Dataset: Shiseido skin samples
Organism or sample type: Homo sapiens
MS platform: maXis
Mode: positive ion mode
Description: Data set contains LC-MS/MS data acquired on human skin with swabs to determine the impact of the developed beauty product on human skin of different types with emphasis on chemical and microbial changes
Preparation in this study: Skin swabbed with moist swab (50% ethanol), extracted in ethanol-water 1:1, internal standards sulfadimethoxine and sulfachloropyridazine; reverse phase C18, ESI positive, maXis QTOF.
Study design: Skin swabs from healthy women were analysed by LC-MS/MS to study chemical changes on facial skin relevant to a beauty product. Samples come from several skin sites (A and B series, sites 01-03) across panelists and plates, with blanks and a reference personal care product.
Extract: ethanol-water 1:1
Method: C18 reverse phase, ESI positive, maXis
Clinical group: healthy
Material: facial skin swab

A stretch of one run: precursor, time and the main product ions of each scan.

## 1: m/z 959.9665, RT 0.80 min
Peak m/z	Relative
433.9483	10
515.0107	14
577.9515	6
713.9818	9
736.3257	9
806.3015	8
825.9796	13
829.8405	6
850.7898	7
899.7961	6
940.9473	7
957.9791	24
958.0569	7
959.9729	100

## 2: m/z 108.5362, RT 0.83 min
Peak m/z	Relative
81.5211	35
95.0128	29
98.5134	100

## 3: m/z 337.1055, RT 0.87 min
Peak m/z	Relative
155.0857	15
199.9462	12
206.9287	12
236.9169	8
247.0833	8
266.2073	11
275.9615	11
279.0703	15
279.2248	10
281.2253	11
303.1570	13
315.1967	13
335.2217	16
337.1066	100

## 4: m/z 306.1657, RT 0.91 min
Peak m/z	Relative
102.0557	18
132.0994	31
147.0774	21
175.0711	100
197.0877	17
209.1380	13
210.8757	12
219.1277	12
234.0574	5
241.0109	12
256.9457	12
289.2140	21
296.9283	18

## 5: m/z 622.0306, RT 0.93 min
Peak m/z	Relative
157.1663	5
269.9573	5
285.9450	5
293.0199	4
298.9555	4
331.9338	5
356.9514	5
357.9770	6
363.0848	4
427.2747	6
457.9959	5
475.9948	6
540.0103	12
622.0269	100

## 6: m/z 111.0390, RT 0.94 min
Peak m/z	Relative
79.0181	100
88.0219	10
97.0268	56

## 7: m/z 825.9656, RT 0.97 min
Peak m/z	Relative
228.8919	7
245.8878	7
257.9526	7
289.3147	8
451.9094	7
469.9321	8
568.9017	6
642.7168	6
678.3247	7
695.9472	9
700.4979	6
728.8674	6
760.2632	6
825.9708	100

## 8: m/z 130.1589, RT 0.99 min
Peak m/z	Relative
81.0301	12
127.0358	14
130.1598	100

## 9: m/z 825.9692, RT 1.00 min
Peak m/z	Relative
243.8984	5
259.9296	5
261.9069	5
263.9030	8
337.9069	6
357.1565	6
433.9567	6
583.9549	5
651.6940	6
654.6530	8
695.9579	5
696.0613	6
764.7582	5
825.9644	100

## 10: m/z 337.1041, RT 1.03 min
Peak m/z	Relative
109.0686	28
115.1082	22
136.0765	25
152.1040	25
207.0506	23
240.1481	24
252.9144	24
260.0865	15
273.1418	24
293.1813	28
318.0063	20
319.2743	18
335.2307	21
337.1055	100

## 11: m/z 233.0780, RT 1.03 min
Peak m/z	Relative
101.0579	27
174.1473	14
183.9777	6
185.0814	8
197.0418	16
207.0322	18
213.9147	6
214.9205	10
215.0633	12
216.9380	10
223.0246	3
233.0777	100

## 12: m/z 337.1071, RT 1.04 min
Peak m/z	Relative
87.0377	9
170.0680	12
178.9839	18
247.8851	16
266.9497	17
273.0663	5
294.1877	15
306.9382	24
320.3369	2
335.2192	10
337.1045	100

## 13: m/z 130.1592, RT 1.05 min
Peak m/z	Relative
115.5062	18
130.1611	100

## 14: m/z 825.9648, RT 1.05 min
Peak m/z	Relative
261.9107	9
263.9029	12
337.9121	7
357.8555	7
451.9108	7
469.9138	9
471.9169	7
542.8912	9
578.9893	9
581.9478	6
592.4588	7
653.7089	9
728.2119	8
825.9719	100

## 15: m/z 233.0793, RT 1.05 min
Peak m/z	Relative
106.0246	27
130.0363	24
150.9056	22
179.1050	26
189.9751	23
196.9169	19
196.9504	21
212.8680	11
214.9184	21
233.0764	100

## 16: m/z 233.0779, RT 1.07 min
Peak m/z	Relative
155.0741	14
160.0591	18
165.9812	6
167.0749	20
198.9290	17
209.0307	13
216.9517	12
233.0789	100

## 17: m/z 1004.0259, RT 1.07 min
Peak m/z	Relative
157.0816	27
190.9933	9
238.9546	9
369.1241	13
424.1422	8
561.9269	9
565.9662	9
781.3083	14
862.2930	12
901.9995	8
910.5969	12
922.0101	7
943.9951	100
944.9904	24

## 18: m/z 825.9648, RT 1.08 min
Peak m/z	Relative
247.8879	9
254.9362	6
272.9480	6
355.9234	6
427.9222	6
447.9090	6
448.9252	7
469.9170	6
500.3165	6
682.7058	5
693.9418	10
694.9428	5
824.0406	5
825.9642	100

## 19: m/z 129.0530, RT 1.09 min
Peak m/z	Relative
84.0465	100
102.0918	85

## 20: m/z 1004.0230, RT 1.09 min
Peak m/z	Relative
84.9126	13
86.0600	35
375.8915	18
411.9566	12
590.0882	11
608.6669	15
681.8834	24
702.7091	15
748.6473	12
782.1913	15
939.9598	12
943.9903	100
944.9868	38
945.0831	15

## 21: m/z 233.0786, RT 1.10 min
Peak m/z	Relative
173.0040	16
204.9995	18
233.0749	100

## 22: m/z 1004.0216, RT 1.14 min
Peak m/z	Relative
157.0840	15
229.1570	13
662.1315	3
672.5638	8
723.6803	10
845.9575	5
853.3322	16
854.6572	8
943.9900	100
944.9907	38
946.0723	8
949.6380	8
971.2549	5
992.9297	8

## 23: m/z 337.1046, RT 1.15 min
Peak m/z	Relative
151.0372	10
193.1594	9
239.2378	11
243.1257	11
257.0042	12
266.9948	16
286.0372	6
306.9713	13
316.8947	10
318.9564	8
319.2866	11
326.9123	10
335.1948	11
337.1032	100

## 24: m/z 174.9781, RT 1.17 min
Peak m/z	Relative
106.9903	42
116.9733	15
138.8498	17
138.9639	41
147.0899	22
155.0663	35
156.9611	47
157.9601	45
157.9977	100
169.9453	39

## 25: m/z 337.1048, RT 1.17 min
Peak m/z	Relative
132.0870	27
137.1361	10
165.1627	19
188.0807	11
242.9237	9
275.0808	10
277.2890	17
280.2702	7
290.8997	21
303.1321	13
318.1372	6
322.1410	16
335.2673	7
337.1039	100

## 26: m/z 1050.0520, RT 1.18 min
Peak m/z	Relative
126.0550	8
129.0519	100
129.0742	17
761.7743	9
860.6517	9
870.9789	10
883.0056	7
903.0130	6
922.9979	8
943.9962	13
949.6992	6
1005.9906	11
1023.9397	8
1023.9885	12

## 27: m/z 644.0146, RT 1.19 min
Peak m/z	Relative
279.1811	12
349.8599	17
365.3277	3
389.9049	26
400.8615	9
488.3144	5
505.7934	21
569.4662	4
578.9749	14
588.0107	14
617.8322	20
644.0102	100

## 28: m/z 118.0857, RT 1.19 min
Peak m/z	Relative
100.9980	19
118.0860	100

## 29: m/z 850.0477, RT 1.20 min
Peak m/z	Relative
254.9840	20
340.8590	16
375.0578	15
563.9885	13
604.3044	19
624.8020	19
670.3254	27
675.9653	14
677.9861	15
807.9987	100
808.3812	16
808.9448	17
847.9557	47
850.0511	45

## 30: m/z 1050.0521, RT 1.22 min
Peak m/z	Relative
129.0519	100
130.0562	25
147.0616	8
225.0714	7
430.2099	7
545.9388	4
560.5609	7
646.8898	5
753.8021	11
789.9746	4
921.2623	5
921.9980	17
944.0135	4
1024.0457	6

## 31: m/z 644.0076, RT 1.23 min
Peak m/z	Relative
353.0942	17
393.2976	13
529.8636	2
535.1497	18
551.1613	7
644.0125	100

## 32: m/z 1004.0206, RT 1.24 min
Peak m/z	Relative
84.9093	8
396.9969	8
545.9355	5
547.5155	9
621.9186	6
634.1526	13
874.3461	9
878.7095	8
943.9965	100
944.0934	12
944.9776	23
945.0305	14
946.0220	5
954.3849	10

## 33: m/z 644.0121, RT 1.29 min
Peak m/z	Relative
222.0858	18
339.0925	12
357.1555	12
539.2313	15
589.1032	12
644.0122	100

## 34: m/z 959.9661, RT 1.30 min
Peak m/z	Relative
238.9512	9
325.1279	6
480.4937	10
482.7497	10
582.8791	5
622.4754	5
713.9644	5
768.8718	5
769.9507	8
829.3297	6
861.0597	8
904.5259	11
957.9899	20
959.9606	100

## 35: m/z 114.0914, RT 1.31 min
Peak m/z	Relative
86.0939	14
114.0897	100

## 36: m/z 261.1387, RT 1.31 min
Peak m/z	Relative
97.0656	28
130.0505	30
132.1022	100
157.0801	41
169.0851	32
193.9827	29
199.0650	43
202.0455	25
207.1486	25
208.9196	36
213.0184	13
216.0637	24
233.0638	25
245.0764	35

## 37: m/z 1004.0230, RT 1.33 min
Peak m/z	Relative
84.0834	30
86.0961	25
157.0859	20
183.0981	26
631.9928	21
640.7523	17
657.9408	17
685.1993	35
789.9684	28
810.3649	18
868.7582	16
922.0280	36
943.9877	100
944.9805	25

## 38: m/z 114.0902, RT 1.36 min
Peak m/z	Relative
90.0208	13
114.0916	100

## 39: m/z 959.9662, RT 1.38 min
Peak m/z	Relative
191.9475	8
301.1477	9
508.0003	9
564.6970	11
574.9384	10
734.5077	10
767.9614	9
799.8553	11
901.9880	14
922.9885	9
949.9889	14
950.4791	10
957.9757	27
959.9645	100

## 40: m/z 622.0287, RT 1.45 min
Peak m/z	Relative
227.9270	4
247.9333	7
267.9399	4
309.9595	5
332.8582	5
369.3674	5
393.9617	4
405.3381	6
413.9807	4
453.0251	4
455.9903	7
476.0030	4
540.0105	10
622.0324	100

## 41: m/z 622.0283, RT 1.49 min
Peak m/z	Relative
168.0009	4
180.9635	5
248.9134	7
292.9442	6
294.9323	5
309.9508	6
331.9483	6
336.9537	4
423.2554	4
442.2882	4
456.0003	5
484.8023	4
540.0058	14
622.0299	100

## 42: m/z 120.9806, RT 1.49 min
Peak m/z	Relative
84.9611	100
102.9691	44
109.0175	4
120.9821	8

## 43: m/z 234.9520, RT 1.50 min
Peak m/z	Relative
145.0175	19
176.0268	34
195.0208	17
199.1300	22
234.9528	100

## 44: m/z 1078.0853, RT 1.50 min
Peak m/z	Relative
154.0817	4
157.0466	10
157.0835	100
157.1131	10
158.0849	19
159.0622	5
639.9317	4
677.9615	5
790.8551	7
805.1439	8
904.6705	6
906.7169	5
922.0054	5
929.9135	4

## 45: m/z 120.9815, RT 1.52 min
Peak m/z	Relative
79.0159	4
84.9607	100
102.9697	53
102.9910	19
111.0397	20
120.9813	34

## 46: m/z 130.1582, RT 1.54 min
Peak m/z	Relative
129.0507	16
129.9750	8
130.0896	19
130.1599	100

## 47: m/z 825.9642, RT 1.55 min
Peak m/z	Relative
176.9917	9
232.9233	7
261.9078	8
263.9035	9
266.8861	8
328.8082	7
339.8922	10
376.9193	7
421.9605	7
581.9402	6
693.9327	14
708.9606	7
822.0465	7
825.9641	100

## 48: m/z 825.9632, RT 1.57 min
Peak m/z	Relative
85.0608	8
242.9737	10
266.8886	7
335.8992	7
337.9009	13
397.9191	10
421.2915	11
435.8558	10
467.9211	7
469.9245	8
582.2509	9
708.9986	8
732.8683	9
825.9639	100

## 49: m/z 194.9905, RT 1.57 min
Peak m/z	Relative
99.0426	17
105.0638	4
149.0863	13
149.1364	17
153.0553	18
157.9434	25
158.9705	25
176.9774	100
177.0340	4
177.9818	22
193.0647	17
194.9931	73

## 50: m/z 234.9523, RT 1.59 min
Peak m/z	Relative
159.0734	6
212.0183	28
216.0529	17
232.8363	25
234.9506	100

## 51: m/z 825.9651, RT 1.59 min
Peak m/z	Relative
247.8889	9
263.9027	18
275.9205	11
284.9187	7
447.7720	7
469.9087	8
489.0135	6
563.9338	9
581.9329	12
582.9073	9
583.9334	18
693.9499	31
695.9464	9
825.9700	100

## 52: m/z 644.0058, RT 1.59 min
Peak m/z	Relative
410.9568	47
416.8033	50
427.0482	77
430.9669	59
442.8908	58
490.7051	70
540.2779	100
543.9453	80
578.8057	60
610.9397	65
615.7516	83
627.7814	75
628.7581	60
638.8362	32

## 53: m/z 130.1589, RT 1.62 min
Peak m/z	Relative
129.0582	27
129.1533	3
130.0553	31
130.1613	100

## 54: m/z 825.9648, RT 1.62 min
Peak m/z	Relative
247.9341	10
263.9015	21
337.8996	9
340.9016	11
365.9626	11
380.0096	8
454.9716	8
468.9337	8
493.9133	11
497.9941	7
577.5015	8
673.2245	8
679.1389	9
825.9664	100

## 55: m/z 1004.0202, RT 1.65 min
Peak m/z	Relative
157.0937	36
377.8824	13
486.3549	11
497.9218	21
527.9221	15
646.0609	12
647.6439	13
656.8493	18
666.8259	11
696.7953	12
921.9852	12
943.9812	100
944.5453	11
944.9985	40

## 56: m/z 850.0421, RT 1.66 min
Peak m/z	Relative
227.9228	12
328.9828	13
352.8610	13
437.9482	12
532.7418	22
543.9864	13
606.7231	16
633.2576	14
656.0029	14
768.3521	15
808.0042	100
809.0261	13
847.9492	19
850.0321	21

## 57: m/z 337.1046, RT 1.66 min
Peak m/z	Relative
159.0350	7
160.9946	12
247.2476	10
272.8882	8
279.1290	8
289.0903	8
289.1784	11
303.0076	10
308.9191	7
310.9380	7
319.0198	9
319.2778	7
335.2275	8
337.1045	100

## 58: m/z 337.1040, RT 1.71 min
Peak m/z	Relative
140.0674	16
172.1212	22
185.0706	18
194.0737	13
226.1408	11
264.1063	15
264.8740	11
295.1475	27
309.9006	19
319.0195	18
337.1049	100

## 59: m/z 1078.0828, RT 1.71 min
Peak m/z	Relative
153.0475	6
157.0353	5
157.0835	100
158.0884	13
428.8374	7
460.7926	13
760.6927	11
782.6919	7
789.9981	5
855.8290	7
944.0163	3
944.3372	4
1014.5522	4

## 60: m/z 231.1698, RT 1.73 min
Peak m/z	Relative
133.1034	13
134.9412	19
185.1639	15
186.1621	15
187.1497	20
195.1226	8
205.0301	16
213.1005	12
217.2112	5
218.0472	45
231.1671	100
